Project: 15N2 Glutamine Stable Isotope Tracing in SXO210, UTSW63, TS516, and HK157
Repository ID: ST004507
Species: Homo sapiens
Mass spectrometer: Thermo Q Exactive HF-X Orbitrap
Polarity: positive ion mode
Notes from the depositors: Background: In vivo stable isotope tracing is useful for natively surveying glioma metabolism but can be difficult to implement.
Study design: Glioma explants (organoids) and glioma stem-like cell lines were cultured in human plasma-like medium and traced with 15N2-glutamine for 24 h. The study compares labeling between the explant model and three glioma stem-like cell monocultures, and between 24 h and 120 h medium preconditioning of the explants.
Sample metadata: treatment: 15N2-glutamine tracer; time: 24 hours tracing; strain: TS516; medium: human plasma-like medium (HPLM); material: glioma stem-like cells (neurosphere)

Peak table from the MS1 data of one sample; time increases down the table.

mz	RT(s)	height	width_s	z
224.848	65	2.1e5	7	-
77.583	65	1.8e5	9	-
352.320	66	3.0e5	3	-
730.569	66	2.8e5	7	-
716.432	66	2.6e5	5	-
354.335	66	2.3e5	10	-
714.541	66	2.2e5	7	-
300.858	66	2.0e5	8	-
240.231	67	2.5e5	3	-
599.501	67	2.5e5	5	1
217.106	67	2.3e5	7	-
782.604	67	2.1e5	7	-
101.059	67	8.7e4	7	-
193.158	68	2.1e5	10	-
840.539	68	1.8e5	5	-
650.393	68	1.6e5	14	-
118.065	68	1.2e5	22	-
358.367	69	3.3e5	19	-
672.406	69	2.2e5	11	-
456.403	69	2.2e5	8	-
175.147	69	1.7e5	10	-
183.077	69	1.7e5	9	-
374.362	69	1.5e5	16	-
730.591	70	2.5e5	17	-
520.331	70	1.9e5	16	-
694.921	70	1.7e5	7	-
763.529	70	1.6e5	15	-
111.091	70	1.5e5	11	-
840.571	70	1.3e5	28	-
482.419	70	1.2e5	7	-
887.561	70	8.0e4	18	-
78.174	71	1.5e5	9	-
652.409	71	1.4e5	18	-
114.066	71	1.4e5	10	-
738.446	71	1.3e5	9	2
874.783	71	9.3e4	6	-
455.391	73	2.2e5	19	-
650.895	73	1.5e5	10	-
195.122	73	1.4e5	10	-
398.398	73	1.4e5	15	-
199.180	73	1.3e5	43	-
250.093	73	1.1e5	32	-
785.652	73	8.2e4	17	-
74.096	74	3.8e5	203	-
788.541	74	2.9e5	41	-
402.347	74	2.3e5	33	-
258.278	74	1.7e5	21	-
681.441	74	1.1e5	17	-
288.289	74	8.2e4	23	-
776.577	74	7.9e4	7	-
426.194	74	7.5e4	13	-
359.370	74	6.8e4	16	-
78.173	75	2.9e5	9	-
450.356	75	2.3e5	18	-
812.540	75	1.3e5	23	-
904.588	75	1.3e5	9	-
367.283	75	1.0e5	13	-
560.326	75	6.9e4	7	-
656.566	75	6.4e4	7	-
223.063	75	6.3e4	17	-
172.132	76	3.6e5	10	-
453.375	76	1.5e5	14	-
318.299	76	1.4e5	25	-
302.304	76	1.1e5	30	-
155.106	76	1.1e5	7	-
106.588	76	5.3e4	7	-
109.101	77	2.9e5	9	-
523.357	77	1.9e5	29	-
224.853	77	1.6e5	9	-
422.325	77	1.3e5	15	-
99.091	77	1.2e5	7	-
369.428	77	1.1e5	14	-
849.771	77	1.0e5	14	-
327.381	77	9.8e4	15	-
200.164	77	8.0e4	8	-
248.058	77	6.8e4	10	-
386.325	77	6.3e4	18	-
78.284	77	6.1e4	6	-
246.151	78	2.2e5	13	-
482.234	78	2.1e5	29	-
564.357	78	1.8e5	21	-
332.278	78	1.4e5	21	-
842.588	78	1.2e5	22	-
430.379	78	1.1e5	16	-
135.101	79	3.4e5	7	-
476.305	79	2.3e5	16	-
396.309	79	2.2e5	36	-
358.206	79	1.4e5	7	-
777.560	79	8.6e4	7	-
760.511	79	8.4e4	10	-
108.080	79	7.8e4	14	-
426.521	79	7.1e4	15	-
782.602	79	7.0e4	16	-
432.279	81	3.5e5	21	1
326.377	81	2.5e5	26	-
314.180	81	1.2e5	10	-
87.044	81	5.0e4	7	-
327.200	82	2.9e5	16	-
874.782	82	1.1e5	5	-
431.084	82	5.4e4	13	-
230.247	83	3.7e5	28	-
524.369	83	2.3e5	38	1
124.087	83	2.0e5	9	-
371.226	83	1.7e5	13	-
123.080	83	7.8e4	9	-
290.177	83	6.5e4	20	-
125.107	83	5.5e4	10	-
178.122	83	4.8e4	9	-
74.060	84	1.8e5	20	-
262.110	84	5.3e4	12	-
85.028	84	4.8e4	12	-
766.571	84	4.4e4	9	-
368.424	85	3.0e5	23	-
725.554	85	1.5e5	39	-
813.544	85	7.8e4	18	-
772.522	85	7.5e4	25	-
105.070	85	7.1e4	7	-
163.147	85	5.8e4	15	-
749.528	85	4.5e4	8	-
288.252	86	2.6e5	38	-
156.138	86	1.5e5	13	-
299.349	86	1.3e5	23	-
796.522	86	1.1e5	37	-
231.250	86	9.8e4	10	-
744.491	86	9.0e4	31	-
523.244	86	7.0e4	29	-
188.091	86	5.8e4	12	-
113.071	86	5.2e4	6	-
443.231	88	2.1e5	41	-
105.042	88	7.6e4	13	-
364.260	88	7.2e4	24	-
157.133	88	6.2e4	7	-
198.160	88	4.7e4	7	-
186.112	89	1.3e5	12	-
240.268	89	8.3e4	31	-
768.492	89	4.2e4	18	-
198.127	90	1.9e5	16	-
334.337	90	1.8e5	33	-
116.070	90	9.4e4	15	-
84.063	90	7.2e4	24	-
331.258	91	2.9e5	24	-
100.075	91	2.6e5	8	-
113.107	91	1.7e5	14	-
142.116	91	8.4e4	14	-
211.168	91	5.7e4	9	-
779.577	91	5.5e4	13	-
72.081	91	5.3e4	6	-
371.297	92	3.7e5	39	-
112.086	92	1.6e5	12	-
304.247	92	1.0e5	10	-
730.571	92	9.1e4	24	-
843.591	92	7.5e4	30	-
675.514	92	6.2e4	13	-
508.374	92	5.3e4	21	-
657.579	92	4.8e4	17	-
76.074	92	4.4e4	6	-
270.314	93	2.2e5	37	-
268.263	93	1.0e5	21	-
340.393	93	8.8e4	30	-
277.104	93	8.3e4	13	-
159.112	93	7.9e4	7	-
483.238	93	7.2e4	23	-
227.183	93	5.1e4	14	-
382.043	93	5.0e4	52	-
785.487	93	4.8e4	9	-
518.320	93	4.8e4	12	-
889.576	93	4.2e4	6	-
304.285	94	8.0e4	8	-
332.262	94	7.5e4	13	-
312.361	96	1.6e5	38	-
261.130	96	9.2e4	10	-
397.313	96	8.3e4	30	-
289.256	96	7.0e4	7	-
797.584	96	5.5e4	13	-
239.094	96	4.9e4	14	-
332.443	97	4.9e4	28	-
494.322	98	1.7e5	44	1
133.085	98	1.0e5	6	-
233.078	98	9.5e4	7	-
466.327	98	8.6e4	51	-
480.343	98	6.5e4	23	-
534.294	98	5.3e4	12	-
272.221	98	5.1e4	14	-
193.133	98	3.7e4	9	-
217.104	99	2.8e5	8	-
464.312	99	1.5e5	43	-
838.558	99	7.7e4	14	-
132.065	99	6.6e4	16	-
876.797	99	5.6e4	14	-
444.367	99	4.5e4	14	-
172.096	100	3.0e5	8	-
212.148	100	1.8e5	9	-
371.326	100	1.4e5	23	-
483.326	100	7.0e4	18	-
368.278	100	6.8e4	8	-
90.074	100	6.6e4	17	-
386.325	100	4.3e4	6	-
300.288	101	3.1e5	43	-
342.372	101	1.1e5	50	-
442.351	101	8.1e4	40	-
280.263	101	5.6e4	8	-
146.081	101	4.7e4	8	-
760.622	101	4.7e4	7	-
310.200	101	4.6e4	15	-
287.232	101	4.2e4	7	-
187.126	101	3.6e4	32	-
204.105	103	8.8e4	8	-
126.091	103	5.5e4	39	-
632.567	103	4.4e4	10	-
172.115	103	4.3e4	46	-
786.524	103	4.0e4	9	-
240.231	104	2.1e5	29	-
304.289	104	1.8e5	22	-
169.133	104	4.1e4	8	-
304.200	105	1.5e5	23	-
125.107	105	6.3e4	20	-
189.069	105	6.2e4	8	-
123.078	105	6.0e4	32	-
76.074	105	4.9e4	36	-
136.112	105	4.2e4	22	-
733.610	105	4.1e4	13	-
343.294	106	2.4e5	32	1
210.079	106	1.2e5	31	-
105.042	106	8.6e4	10	-
352.131	106	8.2e4	9	-
307.110	106	8.0e4	10	-
144.982	106	7.2e4	28	-
256.263	106	6.2e4	35	-
132.065	106	5.8e4	8	-
782.602	106	4.3e4	15	-
170.096	106	3.9e4	21	-
114.037	107	3.8e5	11	-
480.306	107	2.1e5	39	-
482.322	107	1.8e5	37	-
304.400	107	1.5e5	18	-
482.359	107	9.4e4	39	-
346.309	107	6.5e4	15	-
663.451	107	5.2e4	22	-
304.268	107	4.2e4	21	-
285.334	108	6.9e4	13	-
210.184	108	4.6e4	6	-
98.060	109	4.2e4	7	-
400.354	109	4.1e4	6	-
111.055	111	1.0e5	12	-
283.281	111	9.9e4	38	-
468.307	111	9.3e4	36	-
113.115	111	5.6e4	38	-
98.096	111	4.9e4	14	-
343.375	111	3.9e4	10	-
102.055	112	1.9e5	8	-
306.263	112	7.0e4	27	-
147.055	112	6.8e4	8	-
304.397	113	1.6e5	42	-
189.052	113	1.4e5	7	-
454.291	113	1.3e5	27	-
131.117	113	4.8e4	23	-
133.101	113	3.0e4	8	-
438.296	114	2.1e5	39	1
140.107	114	7.3e4	42	-
193.054	114	6.9e4	15	-
317.188	114	6.4e4	8	-
481.310	114	6.4e4	23	-
414.320	114	6.0e4	25	-
269.159	114	5.7e4	13	-
304.330	114	5.6e4	14	-
128.107	114	5.5e4	20	-
133.085	114	5.3e4	8	-
75.067	114	4.4e4	51	-
131.085	114	3.6e4	9	-
88.021	114	2.9e4	7	-
304.307	115	2.2e5	15	-
132.101	115	1.9e5	9	-
213.098	115	1.7e5	33	-
309.125	115	7.9e4	13	-
181.158	115	7.6e4	8	-
304.315	115	6.9e4	12	-
304.271	115	6.3e4	25	-
107.085	115	5.5e4	17	-
227.175	115	4.7e4	13	-
423.287	115	4.4e4	18	-
254.222	115	3.6e4	7	-
782.506	115	3.1e4	10	-
191.142	115	2.2e4	8	-
282.145	116	3.8e5	7	-
180.174	116	2.7e5	8	-
208.169	116	1.9e5	12	-
163.148	116	1.2e5	12	-
89.079	116	6.5e4	9	-
140.985	116	5.8e4	23	-
130.086	116	5.8e4	20	-
284.294	116	5.6e4	30	-
238.092	116	5.2e4	9	-
170.117	116	4.9e4	13	-
363.288	116	3.7e4	28	-
285.093	116	3.6e4	8	-
744.491	118	6.2e4	26	-
202.107	118	5.7e4	15	-
224.073	118	4.9e4	6	-
75.043	118	4.1e4	23	-
368.278	118	4.1e4	12	-
118.061	119	1.5e5	39	-
304.201	119	1.5e5	27	1
301.292	119	6.8e4	36	-
85.076	120	1.0e5	27	-
799.541	120	9.9e4	22	-
430.387	120	8.5e4	17	-
214.035	120	8.3e4	14	-
103.086	120	8.0e4	57	-
198.159	120	6.7e4	25	-
772.522	120	5.3e4	20	-
194.117	120	4.1e4	21	-
415.210	120	3.7e4	13	-
304.289	121	1.7e5	12	-
214.090	121	1.2e5	135	-
187.143	121	1.0e5	7	-
316.247	121	7.1e4	17	-
304.281	121	5.8e4	13	-
244.226	121	4.7e4	17	-
131.081	122	3.4e5	10	-
304.312	122	1.8e5	29	-
770.507	122	1.3e5	18	-
117.102	122	1.2e5	50	-
304.318	122	7.8e4	18	-
73.039	122	4.4e4	9	-
194.153	122	3.1e4	14	-
270.102	122	2.5e4	7	-
212.164	123	2.6e5	7	-
284.330	123	2.5e5	40	-
342.263	123	1.8e5	27	-
230.174	123	1.5e5	6	-
124.086	123	1.2e5	8	-
369.121	123	4.9e4	10	-
340.291	123	4.0e4	8	-
774.632	123	3.2e4	5	-
212.236	124	2.5e5	46	1
125.071	124	9.9e4	9	-
252.156	124	8.7e4	6	-
76.073	124	8.7e4	44	-
315.344	124	8.4e4	10	-
824.554	124	7.6e4	27	-
113.059	124	3.8e4	36	-
828.513	124	3.6e4	20	-
227.211	124	3.2e4	9	-
312.325	126	1.2e5	26	-
209.012	126	1.1e5	124	-
127.061	126	9.6e4	8	-
416.335	126	6.1e4	37	-
402.178	126	6.0e4	15	-
276.268	126	5.6e4	17	-
178.985	126	4.5e4	7	-
224.852	127	1.2e5	21	-
240.206	127	6.5e4	13	-
128.070	127	6.2e4	25	-
165.990	127	4.0e4	23	-
760.509	127	3.4e4	19	-
314.340	128	2.9e5	32	-
119.060	128	2.3e5	6	-
224.851	128	1.7e5	5	-
96.044	128	9.2e4	14	-
526.312	128	8.5e4	13	-
318.278	128	6.6e4	24	-
300.860	128	5.7e4	29	-
768.491	128	5.5e4	8	-
138.066	128	4.1e4	38	-
98.918	128	3.7e4	7	-
118.068	128	3.6e4	13	-
534.292	128	3.5e4	8	-
836.539	128	3.5e4	26	-
79.041	128	3.5e4	8	-
156.076	128	3.0e4	8	-
208.117	129	8.2e4	35	-
113.070	129	6.1e4	34	-
348.325	129	5.9e4	20	-
126.970	129	4.4e4	20	-
784.507	129	3.4e4	9	-
92.057	129	3.3e4	20	-
299.093	130	1.4e5	17	-
97.039	130	9.2e4	10	-
524.297	130	5.7e4	14	-
813.543	130	5.0e4	24	-
288.216	130	4.9e4	13	-
256.299	130	4.6e4	22	-
356.351	130	4.0e4	9	-
843.591	130	3.4e4	19	-
235.080	130	2.6e4	35	-
298.095	131	3.4e5	26	-
385.152	131	3.8e4	6	-
194.997	133	1.1e5	88	-
258.278	133	4.0e4	6	-
452.372	133	3.7e4	14	-
248.034	133	3.2e4	12	-
130.050	133	2.6e4	24	-
139.111	134	4.0e4	36	-
810.523	134	3.9e4	20	-
128.953	135	4.4e4	15	-
286.309	135	4.3e4	26	-
369.121	135	4.3e4	16	-
254.222	135	4.1e4	27	-
767.538	135	3.8e4	24	-
137.058	135	2.9e4	22	-
